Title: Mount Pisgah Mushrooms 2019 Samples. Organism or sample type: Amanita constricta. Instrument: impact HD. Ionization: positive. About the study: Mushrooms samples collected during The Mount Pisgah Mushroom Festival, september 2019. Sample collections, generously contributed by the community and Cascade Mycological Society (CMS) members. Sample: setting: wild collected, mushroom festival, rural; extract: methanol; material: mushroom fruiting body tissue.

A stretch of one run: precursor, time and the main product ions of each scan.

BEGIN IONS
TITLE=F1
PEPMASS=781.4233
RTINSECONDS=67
132.077 12
261.130 100
262.133 14
END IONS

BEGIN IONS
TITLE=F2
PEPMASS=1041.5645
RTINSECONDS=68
261.130 100
262.133 11
521.279 11
END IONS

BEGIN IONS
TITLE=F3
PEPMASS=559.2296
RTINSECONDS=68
132.077 13
136.037 27
261.130 25
298.085 29
299.082 72
300.082 12
317.090 100
318.092 15
335.102 18
559.228 10
END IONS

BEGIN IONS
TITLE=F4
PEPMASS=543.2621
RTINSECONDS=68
152.009 17
154.060 11
170.021 5
261.130 6
265.101 11
283.113 100
284.116 11
END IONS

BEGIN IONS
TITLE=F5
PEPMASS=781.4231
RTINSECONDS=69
132.077 12
261.130 100
262.133 14
END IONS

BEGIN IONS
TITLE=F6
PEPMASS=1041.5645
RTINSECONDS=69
261.130 100
262.133 13
521.278 11
END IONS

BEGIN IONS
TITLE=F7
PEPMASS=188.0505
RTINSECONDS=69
91.024 28
115.026 41
117.032 11
118.038 100
127.059 9
130.040 10
142.039 29
143.049 71
144.055 27
146.036 48
END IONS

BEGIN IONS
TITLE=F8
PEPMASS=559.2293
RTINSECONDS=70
132.076 14
136.038 22
261.130 21
298.085 27
299.083 54
300.082 13
317.091 100
318.094 15
335.103 13
559.226 10
END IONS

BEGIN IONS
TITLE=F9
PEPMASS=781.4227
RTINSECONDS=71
132.076 12
261.130 100
262.133 14
END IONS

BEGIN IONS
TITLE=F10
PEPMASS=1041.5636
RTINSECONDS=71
261.130 100
262.133 14
521.279 10
END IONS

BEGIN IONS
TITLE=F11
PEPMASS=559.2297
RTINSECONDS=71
132.077 11
136.037 20
261.130 22
298.085 28
299.083 60
300.084 8
317.091 100
318.093 15
335.102 12
559.228 12
END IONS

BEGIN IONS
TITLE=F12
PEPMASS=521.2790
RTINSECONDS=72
84.013 4
86.065 18
130.024 10
132.076 64
133.080 5
198.093 19
244.102 23
261.130 100
262.133 14
END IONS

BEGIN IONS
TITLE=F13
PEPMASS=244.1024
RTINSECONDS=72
84.997 64
130.024 21
142.025 100
143.030 5
151.098 7
156.043 12
169.064 40
197.109 8
198.093 36
244.102 11
END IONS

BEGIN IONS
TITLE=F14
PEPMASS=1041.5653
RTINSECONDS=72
261.130 100
262.133 12
521.279 11
END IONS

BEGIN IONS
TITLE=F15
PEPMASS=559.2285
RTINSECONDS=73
132.077 16
136.037 19
261.130 21
298.084 23
299.083 60
300.081 11
317.091 100
318.090 12
335.101 14
559.226 12
END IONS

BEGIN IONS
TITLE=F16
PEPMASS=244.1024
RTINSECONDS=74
84.997 100
130.025 20
142.026 99
144.078 8
151.100 6
156.043 14
169.064 39
197.108 8
198.093 37
244.101 10
END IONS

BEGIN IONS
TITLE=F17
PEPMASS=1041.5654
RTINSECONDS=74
261.130 100
262.133 14
521.278 10
END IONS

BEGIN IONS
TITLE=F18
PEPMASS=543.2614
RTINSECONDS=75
152.008 14
154.061 12
170.021 5
261.130 5
265.101 11
283.113 100
284.116 11
END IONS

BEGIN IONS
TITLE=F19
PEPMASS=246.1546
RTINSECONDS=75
84.997 100
130.024 9
142.026 52
144.077 6
156.042 10
169.064 20
187.075 5
198.094 16
246.154 8
END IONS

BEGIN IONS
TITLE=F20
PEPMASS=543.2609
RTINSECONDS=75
132.077 4
152.009 17
154.061 12
170.022 5
261.130 7
265.101 11
283.113 100
284.117 13
END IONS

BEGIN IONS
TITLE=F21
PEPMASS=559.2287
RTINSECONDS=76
132.077 13
136.036 7
261.130 19
298.084 8
299.083 55
300.084 9
317.091 100
318.093 15
335.102 14
559.228 11
END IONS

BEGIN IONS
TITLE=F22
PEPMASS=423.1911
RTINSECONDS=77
96.998 24
132.076 25
142.026 33
194.062 25
198.093 84
208.042 100
238.054 31
244.102 95
339.144 73
387.169 41
END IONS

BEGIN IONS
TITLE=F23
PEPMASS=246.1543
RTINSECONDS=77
84.997 100
86.000 5
142.025 27
144.078 12
156.043 5
169.064 10
187.076 6
198.093 7
246.154 7
END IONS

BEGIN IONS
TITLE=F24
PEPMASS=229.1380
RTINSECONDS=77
70.031 28
72.047 27
86.065 46
116.043 100
117.046 5
229.135 4
END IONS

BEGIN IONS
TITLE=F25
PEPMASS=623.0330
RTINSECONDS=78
393.963 17
413.970 13
415.966 10
455.981 15
475.988 17
477.986 28
540.003 78
541.008 8
558.016 29
623.032 100
END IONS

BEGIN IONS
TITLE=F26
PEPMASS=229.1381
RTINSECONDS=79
70.032 23
72.048 43
86.065 50
95.056 5
116.043 100
117.047 4
132.078 5
END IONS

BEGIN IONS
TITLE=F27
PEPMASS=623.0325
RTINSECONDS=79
393.963 13
413.971 9
415.965 12
455.986 13
475.989 17
477.985 30
540.004 79
541.008 8
558.017 26
623.032 100
END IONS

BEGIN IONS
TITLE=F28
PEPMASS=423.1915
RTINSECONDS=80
96.999 22
142.026 30
192.046 24
198.094 73
208.042 100
238.055 31
244.102 89
256.067 24
339.145 57
387.168 34
END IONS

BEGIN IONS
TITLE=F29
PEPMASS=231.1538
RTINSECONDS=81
70.031 49
72.048 89
86.066 56
95.055 11
98.031 6
116.043 100
117.049 9
123.053 6
132.076 6
139.977 8
END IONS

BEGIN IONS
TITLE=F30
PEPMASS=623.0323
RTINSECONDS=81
393.965 16
413.971 11
415.966 12
455.982 15
475.988 16
477.986 31
540.004 77
541.008 8
558.014 26
623.032 100
END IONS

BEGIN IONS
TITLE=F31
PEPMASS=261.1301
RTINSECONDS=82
84.013 100
86.065 73
120.056 7
130.024 16
132.076 18
142.025 28
152.083 10
169.064 13
198.093 28
244.103 9
END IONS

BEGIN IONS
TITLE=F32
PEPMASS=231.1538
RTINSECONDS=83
70.031 38
72.047 66
86.065 46
116.043 100
117.045 6
127.006 7
130.044 6
140.082 6
152.996 9
201.029 9
END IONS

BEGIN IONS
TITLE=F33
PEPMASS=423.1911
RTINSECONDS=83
96.998 22
142.026 30
198.094 73
200.109 22
208.042 100
238.055 28
244.102 92
256.067 22
339.145 58
387.169 37
END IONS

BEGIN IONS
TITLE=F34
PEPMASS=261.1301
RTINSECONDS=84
84.013 100
86.066 69
120.054 15
130.024 19
132.077 24
142.024 37
146.034 12
152.084 17
169.065 12
198.092 29
END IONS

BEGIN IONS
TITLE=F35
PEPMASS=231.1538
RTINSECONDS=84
70.032 31
72.047 53
86.065 30
116.043 100
118.038 7
127.009 8
144.058 7
158.095 7
158.976 6
201.022 7
END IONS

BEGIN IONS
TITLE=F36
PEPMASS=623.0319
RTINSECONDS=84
393.963 14
413.970 10
415.967 9
455.982 12
475.990 14
477.986 30
540.004 74
541.006 8
558.015 26
623.032 100
END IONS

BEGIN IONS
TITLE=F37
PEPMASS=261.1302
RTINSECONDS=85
70.032 13
84.013 100
86.066 68
120.054 13
130.024 21
132.077 18
142.026 15
146.036 15
169.066 12
198.092 21
END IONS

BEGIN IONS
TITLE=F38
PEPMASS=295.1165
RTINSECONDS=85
84.013 12
103.025 10
107.021 8
120.054 100
121.058 8
130.024 6
136.049 23
166.064 13
186.072 17
232.080 7
END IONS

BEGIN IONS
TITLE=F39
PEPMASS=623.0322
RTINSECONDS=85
331.942 8
393.962 13
413.973 10
415.963 11
455.982 13
475.989 16
477.985 31
540.003 76
558.015 21
623.031 100
END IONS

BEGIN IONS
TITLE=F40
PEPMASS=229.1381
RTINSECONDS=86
70.032 24
72.046 23
86.066 51
112.011 7
116.043 100
127.006 9
140.058 7
142.063 13
182.106 15
229.140 8
END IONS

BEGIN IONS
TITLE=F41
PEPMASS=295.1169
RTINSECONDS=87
84.013 18
91.025 8
103.026 9
120.054 100
121.058 7
131.024 10
136.050 29
166.065 11
186.070 18
232.080 7
END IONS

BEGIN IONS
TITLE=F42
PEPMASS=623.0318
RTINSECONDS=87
393.964 13
413.972 10
415.965 9
455.980 12
475.990 14
477.985 25
540.004 73
541.008 8
558.017 22
623.031 100
END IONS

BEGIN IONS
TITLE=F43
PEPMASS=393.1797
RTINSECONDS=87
150.068 19
198.093 28
208.042 32
212.111 16
216.105 28
230.122 100
244.101 18
307.153 35
309.169 27
355.176 20
END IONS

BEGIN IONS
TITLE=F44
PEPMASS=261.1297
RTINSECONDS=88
70.031 13
84.013 100
85.016 9
86.065 57
120.054 19
130.024 19
132.078 8
142.026 19
188.053 9
198.092 19
END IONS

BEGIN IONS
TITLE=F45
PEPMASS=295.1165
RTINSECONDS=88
84.013 12
103.025 6
120.054 100
121.059 5
131.024 6
136.051 24
166.065 12
186.072 10
232.081 7
END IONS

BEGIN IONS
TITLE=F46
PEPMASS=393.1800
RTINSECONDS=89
150.067 21
198.094 29
208.042 21
212.110 19
216.105 26
230.122 100
244.102 21
307.154 31
309.168 30
355.176 24
END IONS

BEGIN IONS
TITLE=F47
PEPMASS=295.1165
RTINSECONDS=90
84.012 17
103.025 10
107.021 5
120.054 100
121.058 5
131.024 6
136.051 21
166.063 9
186.071 11
232.079 8
END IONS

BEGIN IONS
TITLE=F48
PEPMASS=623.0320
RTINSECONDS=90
393.963 18
413.970 11
415.968 10
455.981 13
475.990 16
477.985 29
540.004 80
541.006 10
558.014 26
623.031 100
END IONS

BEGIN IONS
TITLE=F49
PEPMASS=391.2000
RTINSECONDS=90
150.068 23
198.094 37
208.042 19
212.110 22
216.105 29
230.122 100
244.100 15
307.154 40
309.168 33
355.176 36
END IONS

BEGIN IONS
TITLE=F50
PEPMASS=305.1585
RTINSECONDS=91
84.013 29
86.065 12
98.066 18
116.079 66
144.078 11
152.085 12
176.106 32
202.025 100
203.027 13
275.065 11
END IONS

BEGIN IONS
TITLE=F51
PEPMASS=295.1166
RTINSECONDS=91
84.013 13
91.024 7
103.025 7
120.054 100
121.056 6
131.024 5
136.051 26
166.065 10
186.071 17
232.080 7
END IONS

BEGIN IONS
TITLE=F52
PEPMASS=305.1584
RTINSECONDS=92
84.013 16
86.065 18
116.079 55
144.077 11
152.083 10
176.106 26
182.096 10
202.024 100
203.025 10
287.147 10
END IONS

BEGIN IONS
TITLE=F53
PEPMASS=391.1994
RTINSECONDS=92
116.042 13
150.068 19
164.084 23
198.094 17
212.111 22
216.104 22
230.122 100
307.152 39
309.168 26
355.175 28
END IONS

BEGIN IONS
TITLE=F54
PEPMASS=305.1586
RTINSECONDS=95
84.014 29
86.065 30
98.068 10
116.080 73
130.027 10
158.095 7
176.107 25
202.024 100
203.026 14
210.097 7
END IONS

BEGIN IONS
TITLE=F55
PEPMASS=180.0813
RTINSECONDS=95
91.024 11
93.040 14
103.025 57
105.016 7
120.054 100
121.041 11
121.057 14
123.053 5
END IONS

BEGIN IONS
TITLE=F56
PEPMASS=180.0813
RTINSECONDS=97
77.005 5
91.025 11
95.022 5
103.026 55
105.016 5
119.060 6
120.054 100
121.038 5
121.058 7
134.046 5
END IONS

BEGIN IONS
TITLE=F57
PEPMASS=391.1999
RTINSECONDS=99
86.066 13
159.069 14
164.086 20
198.092 13
230.121 100
231.126 22
248.133 12
307.154 45
309.169 24
355.176 34
END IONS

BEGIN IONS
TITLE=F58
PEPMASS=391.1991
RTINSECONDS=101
84.014 10
116.043 12
128.081 10
164.084 15
212.111 22
216.104 11
230.123 100
307.153 35
309.167 18
355.178 22
END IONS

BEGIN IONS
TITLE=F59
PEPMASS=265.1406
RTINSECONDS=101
72.048 11
103.025 12
120.054 100
121.057 8
END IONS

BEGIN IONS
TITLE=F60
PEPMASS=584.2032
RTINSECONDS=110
147.034 32
149.051 13
177.013 16
199.051 12
231.026 31
325.090 100
326.094 23
379.100 15
437.142 14
454.137 24
END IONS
